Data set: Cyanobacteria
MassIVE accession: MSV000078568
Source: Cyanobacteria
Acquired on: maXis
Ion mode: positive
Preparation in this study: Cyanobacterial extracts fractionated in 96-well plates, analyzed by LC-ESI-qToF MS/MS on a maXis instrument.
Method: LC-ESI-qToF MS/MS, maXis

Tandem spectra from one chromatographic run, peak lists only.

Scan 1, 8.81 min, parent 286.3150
strong (>30%): 284.2943
weak (<5%): 119.0829 124.9924 133.0989 187.1465 205.0971 226.8214 231.1158 232.2276 246.9138 253.1860 253.2113 256.2640 258.0385 266.2651 267.2078 268.3130 284.1972

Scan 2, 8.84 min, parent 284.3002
strong (>30%): 88.0762 162.8140 189.0135 194.0900 207.1745 213.2078 217.0963 224.2092 225.9170 242.0654 263.3018 268.3053 269.2352 277.8825 278.1115 281.8981 282.1822 282.2758

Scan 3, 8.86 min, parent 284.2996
strong (>30%): 100.8793 108.9983 111.1176 131.0701 134.1089 145.1027 163.1495 172.1709 175.1556 177.1049 203.1721 208.1612 208.1899 219.1186 219.1687 230.1125 265.2605

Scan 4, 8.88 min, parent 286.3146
strong (>30%): 286.3108
medium (5-30%): 257.2473 284.2972
weak (<5%): 109.1022 139.1100 145.1219 158.9632 166.0142 176.8904 177.0466 187.0187 203.9331 215.1828 220.9327 239.1451 241.9169 242.1429 243.9736 248.0630 262.0794 268.2956 269.3202 273.2112 276.0311 284.1214 284.1985

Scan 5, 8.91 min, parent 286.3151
strong (>30%): 144.8726 220.9330 240.2759 243.1380 284.1112 284.3040
medium (5-30%): 111.1133 188.1526 215.0835 268.2923

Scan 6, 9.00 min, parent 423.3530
strong (>30%): 127.1511 144.0737 165.0924 187.1004 206.8911 214.9201 226.9564 270.0687 283.1761 288.9220 307.8524 310.8664 321.1688 330.0826 337.1165 338.2026 343.1693 355.2713 365.1945 381.3517 389.7099 390.2326 421.2325

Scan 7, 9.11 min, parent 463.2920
strong (>30%): 129.9831 219.0978 242.2821 246.9763 259.9474 261.9214 264.9352 290.2223 330.8746 351.8468 377.1803 389.2274 393.2184 394.2054 426.0491 452.2891

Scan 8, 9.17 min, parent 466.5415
strong (>30%): 191.0906 226.9474 242.2855 265.9614 283.1728 294.9239 329.2479 330.9184 330.9763 385.2336 395.2141 399.2562 401.2192 449.8295 463.2668 463.3021 463.7857 464.3098 464.7835
medium (5-30%): 215.2558 295.1974 336.1780 428.2213 442.1881 464.2489

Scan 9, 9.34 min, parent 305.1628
strong (>30%): 149.0220 183.0576 241.8670 243.9515 265.1812 303.1046
medium (5-30%): 104.1313 166.9641 192.9381 204.8945 218.1648

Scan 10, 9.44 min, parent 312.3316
strong (>30%): 158.9593 160.8797 176.0352 201.2137 217.0407 229.0781 243.0415 244.8916 251.1634 253.8199 270.2830 272.9711 310.3166

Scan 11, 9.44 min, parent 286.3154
strong (>30%): 286.3122
medium (5-30%): 150.0567 188.1144 192.8720 225.0027 243.1381 250.8576 284.2220 284.2897

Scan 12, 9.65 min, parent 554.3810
strong (>30%): 551.3482 551.8255 552.3554
medium (5-30%): 127.0363 133.0871 144.0804 158.9638 175.0944 200.1163 282.2448 336.9253 346.9501 347.9035 348.0074 351.0474 362.9261 382.8437 386.3643 400.8072 417.2366 417.8226 418.8688 420.8997 449.8363 499.3382 515.7890 535.5466 538.8956 540.4260 543.3904 543.8707 544.8860 551.4797 551.6336 551.8894 552.5505

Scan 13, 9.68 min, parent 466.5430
strong (>30%): 145.0905 226.9517 327.9376 351.7233 397.2301 463.2776 463.7791 464.3049
medium (5-30%): 175.0026 175.9570 228.9573 231.0671 242.2801 259.1135 265.9627 294.0933 312.9537 329.2761 332.8068 332.9484 338.1801 359.2205 364.8288 373.8362 382.2410 385.2401 399.2435 401.9315 421.2272 425.3305 425.7571 435.7490 441.9823 445.8065 464.1983 464.7841

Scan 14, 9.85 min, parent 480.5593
strong (>30%): 129.9876 242.2851 248.1755 279.2009 290.9991 329.1571 331.2511 347.9042 386.3652 387.8179 410.8514 411.2267 414.2552 429.7211 435.4252 441.2990 462.2904 478.2417 478.2936
medium (5-30%): 478.5006

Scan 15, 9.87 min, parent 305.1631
strong (>30%): 305.1596
medium (5-30%): 211.0252 214.8822 303.1025 303.1450
weak (<5%): 145.1171 173.8492 238.8988 286.1983

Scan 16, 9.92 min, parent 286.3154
strong (>30%): 284.2944
medium (5-30%): 107.0085 131.1064 184.8853 203.1038 213.0421 215.0454 215.1475 218.9711 220.9340 242.8834 243.1192 243.8816 245.0128 267.1523 269.3167 284.3392

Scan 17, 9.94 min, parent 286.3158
strong (>30%): 284.2939 286.3118
medium (5-30%): 150.9283 167.1470 177.0678 209.1214 220.9376 232.8529 236.9035 262.9081 263.8836 268.3347 284.3345

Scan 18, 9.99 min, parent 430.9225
strong (>30%): 158.9643 226.9501
medium (5-30%): 90.9779 158.9941 159.0795 184.8878 224.8709 226.9843 227.9471 228.9542 249.9752 267.0480 294.9369 305.1375 312.2991 317.1362 320.8686 345.1476 360.2547 362.6840 362.9228 392.1883 393.3203 397.2416 415.2512 416.2381 428.3394 428.7436 429.1824 429.1940 429.3069

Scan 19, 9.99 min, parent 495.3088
strong (>30%): 226.9493 458.1656 463.7805 493.2243
medium (5-30%): 158.9632 184.8885 260.0690 294.9341 307.1585 320.8651 345.8949 354.9443 362.9308 363.1997 411.1860 413.2631 427.2737 427.8786 432.2040 453.2838 454.1826 455.2648 463.2705 466.2912 467.3060 492.5002 492.5341 492.5723 493.1453 493.2907 493.5482

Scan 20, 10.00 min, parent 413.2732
strong (>30%): 186.0099 245.0624 301.1455 302.1417 371.1683 410.4755 411.2050 411.4792 411.7715
medium (5-30%): 158.9665 352.2796 367.2695 371.0629 372.1602 411.3596

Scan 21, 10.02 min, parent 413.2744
strong (>30%): 109.1021 110.1104 143.9014 175.0340 225.8867 231.0851 255.2227 267.2560 274.2609 301.1394 302.1443 363.7990 369.4275 410.4777 411.3431 411.3917 411.4669
medium (5-30%): 187.9147 341.2575

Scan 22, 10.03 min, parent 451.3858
strong (>30%): 413.2684
medium (5-30%): 132.9839 187.0645 232.9769 264.9283 302.0406 302.1824 303.1346 362.9226 373.2050 385.1764 414.2705 419.2522 429.2463 434.4866 449.1784 449.2906 449.4020

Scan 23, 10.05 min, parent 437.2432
strong (>30%): 437.2385
medium (5-30%): 138.1000 184.8897 218.9152 293.2136 434.2342 434.8607 435.3215

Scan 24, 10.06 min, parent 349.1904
strong (>30%): 109.0606 158.1172 231.0734 281.9080 347.1801

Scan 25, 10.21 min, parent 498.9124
strong (>30%): 226.9519
medium (5-30%): 129.9885 145.0977 158.9639 184.8933 227.9594 228.9559 247.2045 274.9571 282.9547 292.9545 294.9395 317.0903 329.1678 333.1300 347.9005 357.8605 362.9220 363.9550 369.2022 370.2393 384.1931 386.8582 388.8807 421.3376 427.1833 430.9144 439.3627 442.1664 457.2035 463.2686 480.3898 495.5710 496.2955 496.5457 497.3665

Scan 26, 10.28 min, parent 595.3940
strong (>30%): 158.9638 171.0602 184.8882 200.1001 226.9490 230.9375 283.2632 329.1647 341.8911 344.7860 346.7808 430.9149 442.8663 509.2800 525.2949 525.4498 526.3069 543.8060 566.3356 566.8947 578.5735 592.3170 592.8791 593.2285 593.3667 593.4025 593.6450
medium (5-30%): 320.8622 388.8555 525.2559 527.3814 592.3781 592.4251

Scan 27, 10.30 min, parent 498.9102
strong (>30%): 226.9523
medium (5-30%): 122.0987 144.0758 158.9639 160.9728 197.9714 227.9584 280.8961 294.9385 362.9243 430.9121 455.3125 496.2996 496.5390 497.2571
weak (<5%): 151.1432 154.0418 156.1362 182.8987 184.8932 191.0875 271.0765 284.8157 301.2803 333.2788 353.2178 362.9684 395.2172 428.2805 437.1876 463.2834 479.5219 495.5655 496.2435 496.4937 497.3026

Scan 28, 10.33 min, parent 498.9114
strong (>30%): 226.9521
medium (5-30%): 158.9653 159.9668 177.1125 184.8872 215.0598 216.9259 226.9889 229.7891 252.8722 294.9378 315.1721 319.1383 320.8641 343.1722 362.9216 364.9237 365.1062 388.8374 403.9057 419.3869 430.9104 455.3115 456.3015 456.8308 457.1480 458.2849 458.9321 463.2662 485.3972 495.5664 496.3040 496.3991 496.8338 497.2441 497.3206

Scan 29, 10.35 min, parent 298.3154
strong (>30%): 158.1021 182.8881 184.8876 189.0818 221.9824 233.1108 242.2758 277.1794 281.3067 283.1747 296.2922

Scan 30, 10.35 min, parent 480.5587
strong (>30%): 95.0975 188.0978 228.2352 230.1213 230.9372 256.3117 324.1500 343.1328 346.8878 368.0177 395.1186 407.7832 409.3191 423.2641 439.2794 441.2919 442.2988 474.2936 478.3244 478.8077
medium (5-30%): 477.3168
